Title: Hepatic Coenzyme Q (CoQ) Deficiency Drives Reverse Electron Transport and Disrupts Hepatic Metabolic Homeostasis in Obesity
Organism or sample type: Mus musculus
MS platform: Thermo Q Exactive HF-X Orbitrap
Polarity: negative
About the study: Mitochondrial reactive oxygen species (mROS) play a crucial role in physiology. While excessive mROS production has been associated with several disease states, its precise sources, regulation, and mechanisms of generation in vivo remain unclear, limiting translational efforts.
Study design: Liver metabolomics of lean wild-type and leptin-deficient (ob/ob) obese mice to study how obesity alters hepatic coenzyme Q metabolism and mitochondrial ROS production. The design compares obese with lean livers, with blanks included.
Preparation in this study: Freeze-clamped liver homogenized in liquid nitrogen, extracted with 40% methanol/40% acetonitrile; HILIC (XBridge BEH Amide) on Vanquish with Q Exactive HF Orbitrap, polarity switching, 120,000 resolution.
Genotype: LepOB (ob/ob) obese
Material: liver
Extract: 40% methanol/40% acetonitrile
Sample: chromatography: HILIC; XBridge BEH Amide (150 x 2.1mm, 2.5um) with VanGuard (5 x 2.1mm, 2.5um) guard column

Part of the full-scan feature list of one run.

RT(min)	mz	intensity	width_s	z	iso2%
3.51	507.068	1.6e4	7	-	-
3.51	244.968	1.6e4	8	-	-
3.51	628.998	1.4e4	10	-	-
3.51	89.381	1.4e4	7	-	-
3.51	235.954	1.4e4	19	-	-
3.51	517.017	1.4e4	7	-	-
3.51	238.985	1.4e4	11	-	-
3.51	366.786	1.3e4	11	-	-
3.51	607.016	1.2e4	8	-	-
3.53	248.925	1.1e5	7	-	-
3.53	359.027	7.9e4	12	-	-
3.53	215.054	7.7e4	8	-	-
3.53	185.043	7.2e4	11	-	-
3.53	186.993	5.4e4	12	-	-
3.53	307.003	4.8e4	10	-	-
3.53	365.044	3.6e4	11	-	-
3.53	471.041	3.4e4	10	-	-
3.53	333.907	3.0e4	8	-	-
3.53	523.033	2.9e4	10	-	-
3.53	447.047	2.5e4	11	-	-
3.53	148.980	2.4e4	15	-	-
3.53	298.990	2.2e4	7	-	-
3.53	405.003	1.9e4	12	-	-
3.53	144.982	1.8e4	11	-	-
3.53	495.003	1.7e4	8	-	-
3.53	141.078	1.6e4	19	-	-
3.53	255.771	1.6e4	43	-	-
3.53	132.784	1.5e4	15	-	-
3.53	132.952	1.4e4	16	-	-
3.53	251.006	1.3e4	8	-	-
3.55	210.968	9.4e4	17	-	-
3.55	253.031	8.6e4	14	-	-
3.55	171.947	7.1e4	17	-	-
3.55	71.014	6.4e4	7	-	-
3.55	411.020	5.8e4	14	-	-
3.55	205.003	3.7e4	14	-	-
3.55	323.034	2.5e4	7	-	-
3.55	389.006	2.1e4	11	-	-
3.55	189.924	1.9e4	11	-	-
3.55	280.068	1.8e4	12	-	-
3.55	141.048	1.8e4	8	-	-
3.55	303.896	1.5e4	12	-	-
3.55	440.998	1.3e4	14	-	-
3.55	216.971	1.3e4	11	-	-
3.55	142.933	1.3e4	12	-	-
3.55	298.974	1.2e4	17	-	-
3.57	211.020	8.1e4	17	-	-
3.57	146.983	7.6e4	17	-	-
3.57	299.900	7.2e4	15	-	-
3.57	173.009	6.9e4	21	-	-
3.57	301.898	6.5e4	15	-	-
3.57	268.996	4.5e4	11	-	-
3.57	140.986	4.1e4	10	-	-
3.57	286.819	3.9e4	7	-	-
3.57	350.999	3.7e4	15	-	-
3.57	284.821	3.6e4	6	-	-
3.57	204.970	3.4e4	4	-	-
3.57	387.026	3.2e4	41	-	-
3.57	493.023	3.2e4	14	-	-
3.57	463.012	3.1e4	35	-	-
3.57	276.992	2.9e4	7	-	-
3.57	275.013	2.8e4	8	-	-
3.57	200.939	2.3e4	8	-	-
3.57	281.052	2.2e4	16	-	-
3.57	293.023	2.1e4	7	-	-
3.57	433.002	2.1e4	14	-	-
3.57	357.016	1.8e4	17	-	-
3.57	374.960	1.7e4	6	-	-
3.57	358.995	1.7e4	12	-	-
3.57	330.020	1.7e4	12	-	-
3.57	234.981	1.6e4	13	-	-
3.57	216.945	1.6e4	39	-	-
3.57	516.984	1.5e4	14	-	-
3.57	308.988	1.5e4	6	-	-
3.57	320.988	1.5e4	12	-	-
3.57	434.981	1.5e4	15	-	-
3.57	204.967	1.4e4	15	-	-
3.57	139.915	1.4e4	40	-	-
3.59	92.977	2.9e4	81	-	-
3.59	288.817	1.8e4	15	-	-
3.62	414.096	1.3e4	8	-	-
3.64	223.083	2.8e4	9	-	-
3.64	140.925	2.5e4	19	-	-
3.67	103.957	1.1e5	20	-	-
3.67	180.924	1.1e5	45	-	-
3.67	114.921	1.0e5	39	-	-
3.67	256.996	1.0e5	43	-	-
3.67	305.023	9.7e4	84	-	-
3.67	381.009	8.8e4	42	1	-
3.67	130.051	8.4e4	8	-	-
3.67	338.999	7.3e4	39	-	-
3.67	180.942	4.2e4	8	-	-
3.67	421.002	4.1e4	36	-	-
3.67	404.971	3.6e4	41	-	-
3.67	163.061	3.5e4	8	-	-
3.67	300.010	2.8e4	45	-	-
3.67	88.041	2.6e4	8	-	-
3.67	224.024	2.1e4	41	-	-
3.67	410.988	2.0e4	45	-	-
3.67	84.009	1.8e4	41	-	-
3.67	118.970	1.7e4	41	-	-
3.67	414.985	1.5e4	31	-	-
3.67	94.975	1.3e4	87	-	-
3.69	242.078	3.1e4	9	-	-
3.69	486.974	2.2e4	39	-	-
3.69	283.029	1.5e4	37	-	-
3.73	182.955	1.1e5	45	-	-
3.73	183.016	7.4e4	8	-	-
3.73	116.973	5.3e4	43	-	-
3.73	127.001	4.7e4	42	-	-
3.73	285.086	4.3e4	8	-	-
3.73	185.043	4.2e4	8	-	-
3.73	273.886	4.1e4	39	-	-
3.73	174.955	3.4e4	31	-	-
3.73	345.016	3.3e4	39	-	-
3.73	254.961	2.5e4	42	-	-
3.73	98.907	2.1e4	39	-	-
3.73	225.065	1.9e4	7	-	-
3.73	252.970	1.8e4	45	-	-
3.73	307.068	1.6e4	5	-	-
3.73	139.916	1.5e4	36	-	-
3.73	258.987	1.5e4	41	-	-
3.73	246.848	1.3e4	39	-	-
3.73	116.051	1.2e4	5	-	-
3.73	221.105	1.2e4	45	-	-
3.75	178.944	1.1e5	43	-	-
3.75	160.908	6.4e4	39	-	-
3.75	137.918	4.2e4	40	-	-
3.75	132.896	2.5e4	13	-	-
3.75	302.055	2.1e4	7	-	-
3.78	182.922	4.0e4	41	-	-
3.80	181.917	4.0e4	25	-	-
3.80	232.979	3.8e4	42	-	-
3.80	134.838	2.4e4	15	-	-
3.80	251.839	2.1e4	76	-	-
3.83	173.958	6.6e4	47	-	-
3.83	263.013	4.5e4	42	-	-
3.83	116.918	3.4e4	39	-	-
3.83	135.929	2.0e4	43	-	-
3.83	444.963	1.9e4	44	-	-
3.83	132.841	1.8e4	15	-	-
3.83	222.031	1.7e4	8	-	-
3.83	254.811	1.5e4	33	-	-
3.83	248.054	1.4e4	7	-	-
3.83	416.976	1.4e4	36	-	-
3.83	270.893	1.2e4	39	-	-
3.85	246.075	1.5e5	10	1	-
3.85	147.045	2.9e4	8	-	-
3.85	204.064	2.5e4	8	-	-
3.85	322.061	1.7e4	7	-	-
3.85	286.068	1.3e4	8	-	-
3.87	136.967	7.9e4	45	-	-
3.87	201.855	2.0e4	39	-	-
3.87	192.879	1.4e4	35	-	-
3.90	249.841	1.4e5	40	-	-
3.90	216.924	2.0e4	38	-	-
3.90	203.854	1.6e4	51	-	-
3.90	330.663	1.6e4	36	-	-
3.90	332.982	1.5e4	40	-	-
3.92	140.925	2.7e4	7	-	-
3.92	141.109	2.7e4	9	-	-
3.92	111.020	2.5e4	12	-	-
3.92	132.784	1.5e4	10	-	-
3.92	134.951	1.5e4	9	-	-
3.94	243.062	1.5e5	8	1	-
3.94	158.910	1.4e5	18	-	-
3.94	155.010	2.3e4	8	-	-
3.94	414.096	1.4e4	7	-	-
3.94	153.031	1.4e4	8	-	-
3.94	142.012	1.2e4	33	-	-
3.94	248.847	1.2e4	65	-	-
3.97	195.045	5.9e4	7	-	-
3.97	149.046	3.4e4	10	-	-
3.97	140.957	1.7e4	40	-	-
3.99	179.919	9.9e4	50	-	-
3.99	140.987	4.0e4	10	-	-
3.99	282.085	1.7e4	9	-	-
3.99	143.991	1.3e4	43	-	-
4.01	114.920	7.2e4	39	-	-
4.01	181.917	4.1e4	8	-	-
4.01	155.947	1.5e4	53	-	-
4.04	160.062	7.0e4	7	-	-
4.04	170.080	4.9e4	11	-	-
4.04	288.077	3.5e4	11	-	-
4.04	283.164	3.1e4	7	-	-
4.04	152.996	3.0e4	6	-	-
4.04	294.094	2.3e4	11	-	-
4.04	188.046	2.3e4	11	-	-
4.04	252.083	2.0e4	10	-	-
4.04	214.070	1.6e4	12	-	-
4.04	256.809	1.3e4	35	-	-
4.04	164.058	1.2e4	8	-	-
4.06	159.887	5.6e4	36	-	-
4.06	146.966	3.1e4	25	-	-
4.06	161.885	2.1e4	23	-	-
4.06	184.919	1.6e4	82	-	-
4.06	370.080	1.5e4	8	-	-
4.06	215.065	1.3e4	7	-	-
4.09	137.036	1.4e4	7	-	-
4.11	116.035	1.1e5	7	-	-
